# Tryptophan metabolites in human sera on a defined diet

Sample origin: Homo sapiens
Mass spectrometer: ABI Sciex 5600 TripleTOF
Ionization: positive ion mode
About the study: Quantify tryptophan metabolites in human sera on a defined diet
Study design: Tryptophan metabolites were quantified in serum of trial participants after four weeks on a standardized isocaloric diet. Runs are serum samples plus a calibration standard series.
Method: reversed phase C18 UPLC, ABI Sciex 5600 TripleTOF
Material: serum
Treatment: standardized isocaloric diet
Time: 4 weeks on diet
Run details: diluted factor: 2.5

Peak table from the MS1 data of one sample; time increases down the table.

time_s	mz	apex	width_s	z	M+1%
246	169.104	2.7e3	14	1	20
246	151.091	1.8e3	12	-	-
246	123.092	1.5e3	9	1	13
260	156.117	1.8e3	7	-	-
272	160.149	1.6e3	14	-	-
281	153.142	1.4e3	11	-	-
288	105.042	3.3e3	7	-	-
288	180.085	1.7e3	12	-	-
288	217.131	1.4e3	9	-	-
295	248.121	2.4e3	7	-	-
295	130.062	2.4e3	7	-	-
299	209.102	1.5e3	9	-	-
306	187.117	2.7e3	16	-	-
306	227.115	2.5e3	16	-	-
311	195.102	5.8e3	9	-	-
311	196.106	1.5e3	7	-	-
334	285.165	3.5e3	18	-	-
336	170.135	8.2e4	7	1	12
336	210.133	3.8e4	7	-	-
336	152.122	1.3e4	7	-	-
336	142.137	1.3e4	7	-	-
336	188.148	1.1e4	7	-	-
336	153.107	9.5e3	7	-	-
336	125.108	5.5e3	7	-	-
336	135.093	5.3e3	7	-	-
336	107.095	2.4e3	7	-	-
338	225.101	1.7e3	14	-	-
343	227.153	5.4e3	14	-	-
343	96.969	3.8e3	67	-	-
343	112.966	2.1e3	124	-	-
343	117.945	1.6e3	28	-	-
364	194.136	8.4e3	12	1	18
364	212.149	1.2e3	9	-	-
366	172.151	1.2e4	14	1	17
366	155.122	7.6e3	12	1	16
366	109.111	4.8e3	12	1	12
368	182.137	6.3e3	9	-	-
370	201.134	3.8e3	14	-	-
377	286.236	7.2e3	11	1	18
380	188.091	1.3e3	9	-	-
382	252.186	1.4e3	23	-	-
384	206.105	2.7e3	7	-	-
384	299.177	1.8e3	9	-	-
384	153.039	1.3e3	12	-	-
393	241.133	4.0e3	7	1	14
403	239.117	8.2e4	7	-	-
403	221.104	4.2e3	12	-	-
403	193.106	3.4e3	9	-	-
403	179.088	3.4e3	9	-	-
405	299.180	2.1e3	7	1	30
407	153.038	1.2e3	12	-	-
412	184.152	1.4e4	7	-	-
421	310.238	1.3e3	12	1	24
435	130.077	1.6e3	7	-	-
437	301.155	1.7e3	16	-	-
439	185.134	5.3e3	9	-	-
446	171.119	4.9e3	9	-	-
446	211.117	4.5e3	14	-	-
446	125.108	3.1e3	9	-	-
446	273.201	2.3e3	9	-	-
446	187.116	1.7e3	11	-	-
446	284.087	1.5e3	14	-	-
446	97.109	1.4e3	14	-	-
446	195.120	1.3e3	12	-	-
446	169.103	1.3e3	9	-	-
449	215.151	7.0e3	14	1	24
451	255.149	8.0e3	11	1	22
451	233.164	2.5e3	9	-	-
451	129.066	2.0e3	11	-	-
451	327.117	1.8e3	9	-	-
453	310.238	3.5e3	7	1	32
458	301.155	3.0e3	16	-	-
458	186.169	2.7e3	14	1	18
458	208.154	2.7e3	14	1	23
458	169.139	1.6e3	11	-	-
458	300.180	1.2e3	18	1	24
460	273.201	1.9e4	9	-	-
460	255.188	1.1e4	14	-	-
460	317.227	9.9e3	9	1	28
460	344.134	6.3e3	12	-	-
460	256.193	3.3e3	14	-	-
460	169.103	1.8e3	11	1	18
460	187.116	1.8e3	7	-	-
462	152.031	3.1e3	7	-	-
472	299.182	2.5e3	9	-	-
472	259.184	1.9e3	11	-	-
472	170.135	1.6e3	11	-	-
476	332.284	2.0e3	14	-	-
476	312.255	1.2e3	14	-	-
481	333.185	9.3e3	7	-	-
488	302.269	1.7e3	7	-	-
490	198.171	3.9e4	9	-	-
490	238.169	1.7e4	9	1	13
490	180.158	4.0e3	7	-	-
508	333.185	8.9e3	7	-	-
508	325.288	2.4e3	9	1	23
508	365.286	1.6e3	14	-	-
511	158.978	3.0e3	18	-	-
513	299.175	2.3e3	9	-	-
513	341.134	1.3e3	16	-	-
